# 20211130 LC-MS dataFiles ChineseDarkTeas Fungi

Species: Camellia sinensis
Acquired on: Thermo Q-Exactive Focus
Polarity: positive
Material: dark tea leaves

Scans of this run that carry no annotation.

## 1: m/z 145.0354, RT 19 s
60.9869 3%
78.9973 8%
80.9928 3%
97.0079 15%
99.0035 7%
100.1123 16%
104.0088 5%
122.0195 100%

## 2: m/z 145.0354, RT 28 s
78.9973 8%
80.9927 3%
97.0079 13%
99.0034 7%
100.1123 16%
104.0088 4%
122.0195 100%

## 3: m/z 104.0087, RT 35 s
58.0656 4%
60.9581 13%
60.9869 3%
78.9972 21%
80.9926 4%
81.0144 3%
97.0078 100%
99.0034 42%

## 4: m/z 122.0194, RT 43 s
60.9869 5%
78.9972 9%
80.9928 4%
97.0078 26%
99.0035 14%
104.0086 4%
122.0195 100%

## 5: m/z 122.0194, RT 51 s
60.9868 4%
78.9972 9%
80.9929 4%
97.0079 24%
99.0035 13%
104.0087 4%
120.0242 1%
122.0195 100%

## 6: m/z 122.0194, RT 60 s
60.9869 4%
78.9973 9%
80.9928 4%
97.0079 25%
99.0035 14%
104.0086 5%
120.0239 1%
122.0195 100%

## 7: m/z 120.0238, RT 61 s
60.0248 3%
60.9868 19%
78.9973 45%
97.0079 69%
102.0132 12%
120.0239 100%

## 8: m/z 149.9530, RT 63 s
60.9869 3%
64.9368 4%
78.9973 5%
80.9928 9%
82.9471 3%
97.0079 13%
99.0035 50%
104.0089 6%
105.9632 76%
122.0195 100%
125.9614 3%
126.9985 5%
132.0037 16%

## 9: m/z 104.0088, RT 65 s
56.9652 20%
58.0656 6%
60.0813 4%
60.9581 53%
60.9869 5%
72.0092 6%
72.0281 4%
78.9972 24%
81.0145 19%
85.9633 35%
90.0202 4%
97.0079 100%
99.0035 40%

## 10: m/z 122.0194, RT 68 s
58.9609 1%
60.9869 5%
78.9972 11%
79.0180 1%
80.9928 4%
84.9598 1%
97.0079 22%
99.0035 12%
104.0089 4%
120.0238 1%
122.0195 100%

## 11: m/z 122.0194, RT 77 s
58.9609 1%
60.9869 5%
78.9972 10%
80.9928 3%
84.9599 1%
97.0079 25%
99.0035 12%
104.0087 5%
122.0195 100%

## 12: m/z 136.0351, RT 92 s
60.9868 10%
78.9973 9%
80.9930 10%
97.0076 4%
99.0035 20%
104.0089 12%
111.0235 3%
113.0191 38%
122.0195 100%
136.0352 28%

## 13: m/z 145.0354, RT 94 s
78.9972 7%
84.9598 4%
97.0078 15%
99.0035 6%
104.0086 5%
122.0195 100%

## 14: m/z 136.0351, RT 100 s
60.9868 4%
78.9972 7%
80.9928 5%
97.0078 13%
99.0035 22%
104.0088 7%
111.0233 4%
113.0191 37%
122.0195 100%
136.0352 28%

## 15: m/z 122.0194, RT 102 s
58.9609 1%
60.9868 4%
78.9972 8%
80.9927 4%
84.9597 1%
97.0078 24%
99.0035 12%
104.0087 4%
122.0195 100%

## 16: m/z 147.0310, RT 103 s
55.9349 6%
78.9972 4%
97.0079 6%
99.0034 4%
106.0043 3%
124.0152 100%
128.9509 11%
142.0258 12%
147.0313 3%

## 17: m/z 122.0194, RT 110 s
60.9868 4%
78.9972 10%
80.9928 5%
97.0078 25%
99.0035 13%
104.0086 4%
122.0195 100%

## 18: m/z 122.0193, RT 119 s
60.9868 4%
78.9972 11%
80.9929 4%
97.0078 23%
99.0035 12%
104.0086 4%
122.0194 100%

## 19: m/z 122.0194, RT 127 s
60.9868 5%
78.9972 11%
80.9929 4%
97.0079 25%
99.0035 14%
104.0086 4%
122.0195 100%

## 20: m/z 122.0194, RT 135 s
60.9869 4%
78.9972 10%
80.9928 4%
97.0078 26%
99.0035 14%
104.0086 4%
122.0195 100%

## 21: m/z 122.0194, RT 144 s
60.9869 4%
78.9972 11%
80.9928 4%
97.0078 26%
99.0035 12%
104.0088 5%
122.0195 100%

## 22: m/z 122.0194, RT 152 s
60.9869 5%
78.9972 12%
80.9928 4%
97.0078 23%
99.0035 14%
104.0086 5%
120.0239 1%
122.0195 100%

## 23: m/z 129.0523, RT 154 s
55.9349 100%
68.9974 48%
69.9343 3%
69.9833 4%
87.9937 16%
88.9687 6%
101.0254 29%
105.0033 6%
105.9552 6%
106.0043 49%
119.0362 15%
123.9658 4%
124.0154 5%
129.0525 39%

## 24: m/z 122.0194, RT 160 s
60.9869 4%
78.9972 8%
80.9927 3%
97.0078 23%
99.0035 12%
104.0089 5%
122.0195 100%

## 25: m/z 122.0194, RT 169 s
60.9868 4%
78.9972 10%
80.9929 4%
97.0078 26%
99.0034 14%
104.0085 4%
120.0240 1%
122.0194 100%

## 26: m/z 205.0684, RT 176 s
51.0744 4%
56.9651 5%
84.9599 9%
143.1494 5%
149.0123 5%
149.0231 19%
172.8180 5%
177.0067 5%
181.9493 7%
205.0682 100%

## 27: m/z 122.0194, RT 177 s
60.9869 5%
78.9972 10%
80.9927 4%
97.0078 25%
99.0034 13%
104.0086 5%
122.0194 100%

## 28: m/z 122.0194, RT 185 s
60.9868 4%
78.9972 10%
80.9927 3%
97.0078 24%
99.0035 12%
104.0086 5%
120.0236 1%
122.0194 100%

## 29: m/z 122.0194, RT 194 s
60.9869 5%
78.9972 10%
80.9927 4%
97.0078 26%
99.0035 13%
104.0085 4%
122.0195 100%

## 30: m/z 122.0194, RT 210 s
60.9868 4%
78.9972 9%
80.9927 4%
97.0078 27%
99.0035 13%
104.0087 4%
122.0195 100%

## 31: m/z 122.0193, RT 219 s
60.9868 4%
78.9972 9%
80.9928 3%
97.0078 25%
99.0034 11%
104.0087 5%
122.0194 100%

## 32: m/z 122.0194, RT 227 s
60.9869 4%
78.9972 10%
80.9927 4%
97.0079 27%
99.0035 12%
104.0086 4%
122.0195 100%

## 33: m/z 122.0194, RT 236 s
60.9869 7%
62.9826 1%
78.9972 16%
80.9928 5%
97.0078 19%
99.0034 12%
104.0089 7%
120.0241 1%
122.0195 100%

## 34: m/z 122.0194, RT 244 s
60.9868 4%
78.9972 11%
79.0182 1%
80.9928 4%
97.0078 27%
99.0034 14%
104.0087 4%
122.0195 100%

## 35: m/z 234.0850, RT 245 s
51.2752 2%
65.5471 3%
79.1188 3%
82.6764 3%
84.9599 12%
115.8326 3%
136.4366 3%
210.9515 12%
234.0852 100%

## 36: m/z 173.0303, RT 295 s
50.9111 3%
55.8935 3%
80.9930 5%
86.0924 5%
94.9773 4%
99.0034 22%
104.0091 16%
122.0195 49%
132.0038 23%
150.0145 100%

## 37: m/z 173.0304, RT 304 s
54.9663 3%
80.9930 9%
83.0350 4%
99.0034 29%
104.0088 10%
122.0195 67%
132.0036 28%
150.0144 100%
168.7882 4%

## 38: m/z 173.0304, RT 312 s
60.9868 5%
62.9829 4%
80.9927 9%
99.0035 31%
104.0089 17%
122.0197 68%
131.9295 4%
132.0037 37%
150.0144 100%

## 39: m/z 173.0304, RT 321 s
80.9929 6%
97.0076 6%
99.0035 28%
104.0085 8%
122.0195 69%
132.0037 21%
150.0145 100%

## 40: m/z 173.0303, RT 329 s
60.9868 5%
61.9580 3%
80.9929 8%
99.0033 24%
104.0090 21%
122.0194 80%
132.0038 21%
150.0145 100%

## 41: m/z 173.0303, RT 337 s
80.9930 5%
97.0079 6%
99.0035 25%
104.0087 8%
122.0195 70%
126.9979 3%
132.0038 24%
150.0145 100%

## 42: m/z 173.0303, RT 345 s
80.9930 11%
99.0034 28%
104.0090 17%
122.0195 70%
126.9981 3%
132.0038 23%
150.0145 100%

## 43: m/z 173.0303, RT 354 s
60.9867 4%
78.9974 4%
80.9928 6%
99.0034 24%
104.0087 15%
122.0194 70%
132.0037 31%
150.0145 100%

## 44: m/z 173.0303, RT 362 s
80.9929 16%
99.0037 28%
104.0087 8%
122.0194 64%
132.0039 26%
150.0143 100%

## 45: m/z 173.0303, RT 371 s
71.9934 3%
80.9929 14%
99.0034 24%
104.0087 8%
122.0194 64%
132.0037 29%
150.0143 100%
160.0205 3%

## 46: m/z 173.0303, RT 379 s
78.9972 3%
80.9929 7%
97.0079 7%
99.0035 26%
104.0089 7%
122.0195 76%
126.9986 3%
132.0038 21%
149.9791 3%
150.0145 100%

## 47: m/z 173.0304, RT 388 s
80.9930 6%
97.0078 7%
99.0035 29%
104.0089 7%
122.0195 80%
126.9986 3%
132.0038 21%
150.0145 100%

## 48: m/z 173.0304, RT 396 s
80.9928 7%
97.0078 6%
99.0035 31%
104.0089 8%
122.0195 81%
126.9984 4%
132.0038 21%
149.9798 3%
150.0145 100%

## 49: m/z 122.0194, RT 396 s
56.9653 23%
60.9869 4%
70.0127 12%
78.9972 7%
79.0181 39%
80.9931 3%
88.0234 14%
97.0079 29%
99.0035 14%
104.0089 4%
122.0195 100%

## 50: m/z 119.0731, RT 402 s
68.9521 3%
91.0543 5%
104.0494 13%
119.0736 100%

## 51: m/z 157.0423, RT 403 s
56.9652 3%
92.0579 9%
119.0688 44%
120.0766 100%
157.0427 91%
